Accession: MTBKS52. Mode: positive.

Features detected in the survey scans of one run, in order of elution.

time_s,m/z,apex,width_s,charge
857,144.978,1.9e1,4,-
858,673.375,8.3e1,3,-
858,263.228,7.3e1,5,-
858,355.265,3.4e1,4,-
858,299.180,2.2e1,3,-
858,343.215,2.2e1,4,-
858,645.361,2.1e1,3,-
858,184.984,6.6e1,18,-
858,597.351,5.4e1,4,-
858,167.107,4.5e1,4,-
858,598.348,4.2e1,4,-
858,632.353,2.8e1,4,-
858,233.152,2.4e1,3,-
858,291.183,1.7e1,4,-
858,181.125,1.5e1,3,-
859,141.981,4.4e1,9,-
860,145.956,2.9e1,29,-
861,243.875,4.2e1,5,-
861,112.520,3.8e1,15,-
861,141.986,4.4e1,3,-
861,182.964,2.9e1,3,-
862,270.085,6.0e1,2,-
862,140.997,4.6e1,19,-
862,115.970,3.6e1,20,-
862,284.900,2.8e1,8,-
862,165.990,1.9e1,12,-
863,457.209,1.8e1,4,-
863,110.021,1.7e1,10,-
864,243.879,3.8e1,7,-
864,337.254,2.8e1,7,-
864,443.310,1.9e1,6,-
865,101.076,2.4e1,21,-
865,142.985,1.7e1,6,-
865,466.403,1.7e1,4,-
866,507.209,2.2e1,3,-
867,537.152,3.5e1,5,-
867,633.367,2.4e1,3,-
867,494.424,1.5e1,6,-
867,607.119,1.6e1,6,-
868,141.982,5.0e1,10,-
868,186.980,3.2e1,8,-
868,578.142,2.7e1,6,-
868,580.526,1.6e1,5,-
868,1043.336,1.9e1,4,-
869,1022.376,4.6e1,4,-
869,272.086,1.8e1,5,-
869,312.248,7.3e1,11,-
869,270.589,5.2e1,14,-
869,578.155,4.1e1,8,-
869,352.304,3.6e1,3,-
869,613.179,3.2e1,4,-
869,291.099,2.1e1,5,-
869,100.016,2.0e1,23,-
870,947.439,4.4e1,9,-
870,527.189,2.4e1,8,-
870,115.967,2.1e1,5,-
870,538.152,1.9e1,4,-
870,608.557,1.5e1,8,-
870,1021.364,6.2e1,6,-
870,542.148,4.7e1,6,-
870,1023.371,4.4e1,6,-
870,521.188,1.5e1,7,-
871,639.082,4.2e1,7,-
871,291.599,2.9e1,10,-
871,290.597,6.5e1,9,-
871,503.187,2.8e1,5,-
871,540.643,1.9e1,9,-
871,606.542,1.8e1,10,-
872,269.085,1.7e1,7,-
872,493.193,1.7e1,6,-
872,1121.286,1.5e1,4,-
872,1022.363,3.8e1,5,-
872,512.199,3.2e1,6,2
872,687.068,2.9e1,3,-
872,1009.397,1.8e1,6,-
872,510.469,1.5e1,3,-
873,511.190,5.6e1,9,-
873,511.698,2.4e1,12,-
873,543.138,2.3e1,5,-
873,480.429,1.9e1,9,-
873,1043.358,1.8e1,4,-
873,1019.371,1.7e1,6,-
873,640.083,1.6e1,8,-
873,537.158,3.4e1,8,-
874,576.508,1.6e1,4,-
874,540.158,8.0e1,16,-
874,302.967,4.2e1,10,-
874,554.514,1.6e1,8,-
874,534.473,1.5e1,7,-
875,967.466,3.8e1,17,-
875,496.449,1.6e1,5,-
875,529.348,1.5e1,4,-
875,988.429,2.6e1,4,-
876,182.958,3.0e1,6,-
876,568.527,1.9e1,3,-
876,538.486,1.9e1,3,-
876,502.697,1.8e1,5,-
877,110.020,2.0e1,5,-
877,452.373,1.9e1,4,-
877,522.473,1.5e1,6,-
878,639.088,4.4e1,5,-
878,968.456,2.3e1,5,-
878,536.481,2.1e1,4,-
878,578.154,3.1e1,4,-
878,101.074,2.6e1,14,-
878,450.243,1.5e1,4,-
879,728.417,1.6e1,5,-
879,636.242,4.1e1,3,-
879,186.978,2.9e1,8,-
879,315.268,2.0e1,4,-
879,534.467,1.9e1,5,-
879,538.508,1.8e1,3,-
879,142.992,1.7e1,5,-
880,655.292,6.2e1,4,-
880,508.234,4.2e1,4,-
880,497.281,4.2e1,5,-
880,367.606,4.1e1,3,-
880,388.121,3.6e1,3,-
880,506.437,2.1e1,4,-
880,492.423,1.8e1,3,-
880,781.217,1.5e1,5,-
880,727.440,4.5e1,5,-
880,673.383,3.5e1,3,-
880,601.365,2.2e1,4,-
881,633.363,3.1e1,4,-
881,550.487,2.6e1,6,-
881,600.375,2.4e1,3,-
881,596.567,2.0e1,6,-
881,618.381,1.9e1,3,-
881,383.168,3.9e1,6,-
881,617.369,3.8e1,4,-
881,223.981,2.3e1,3,-
882,540.495,2.3e1,4,-
882,431.204,1.9e1,3,-
882,384.162,1.8e1,6,-
882,594.545,1.8e1,8,-
882,578.529,1.9e1,8,-
883,506.429,2.6e1,3,-
883,576.501,1.9e1,6,-
883,524.474,1.8e1,9,-
883,512.196,1.4e1,5,-
883,580.170,2.3e1,9,-
883,687.066,1.9e1,4,-
884,990.453,1.6e1,8,-
884,243.878,5.0e1,10,-
885,732.387,7.1e1,6,-
885,743.383,3.7e1,6,-
885,112.520,3.1e1,13,-
885,552.504,2.4e1,4,-
885,767.397,2.3e1,4,-
886,142.989,2.2e1,2,-
886,141.988,3.8e1,7,-
886,494.430,2.5e1,7,-
886,554.520,2.1e1,3,-
886,545.154,1.6e1,6,-
886,1026.373,1.5e1,7,-
887,727.427,2.9e1,4,-
887,145.958,2.8e1,7,-
887,682.114,2.6e1,4,-
887,304.965,4.6e1,6,-
887,687.082,2.8e1,3,-
887,609.148,2.1e1,6,-
887,713.162,1.5e1,5,-
888,527.394,2.4e1,6,-
888,572.470,1.6e1,8,-
888,454.200,3.4e1,3,-
888,691.399,2.7e1,5,-
888,643.087,1.8e1,5,-
889,509.401,6.7e1,3,-
889,508.449,3.4e1,6,-
889,644.570,1.5e1,6,-
889,468.255,3.6e1,3,-
889,311.241,3.1e1,4,-
889,545.171,1.7e1,5,-
889,110.020,1.6e1,8,-
889,292.604,1.5e1,8,-
890,673.361,2.2e1,3,-
890,101.509,1.7e1,8,-
890,991.444,7.5e1,5,-
890,239.230,3.3e1,6,-
890,522.476,3.0e1,5,-
890,650.611,1.9e1,5,-
890,646.567,1.8e1,3,-
891,542.174,7.4e1,5,-
891,687.090,3.5e1,8,-
891,580.174,3.4e1,5,-
891,590.522,2.9e1,11,-
891,993.495,1.5e1,3,-
891,352.165,4.0e1,4,-
891,536.478,3.6e1,3,-
891,450.250,2.9e1,3,-
891,574.494,2.1e1,6,-
892,544.162,3.2e1,3,-
892,563.494,1.6e1,6,-
892,660.574,1.5e1,4,-
892,969.487,7.7e1,3,-
892,291.604,3.4e1,13,-
892,641.089,3.4e1,5,-
892,223.977,2.6e1,4,-
893,543.170,8.8e1,5,-
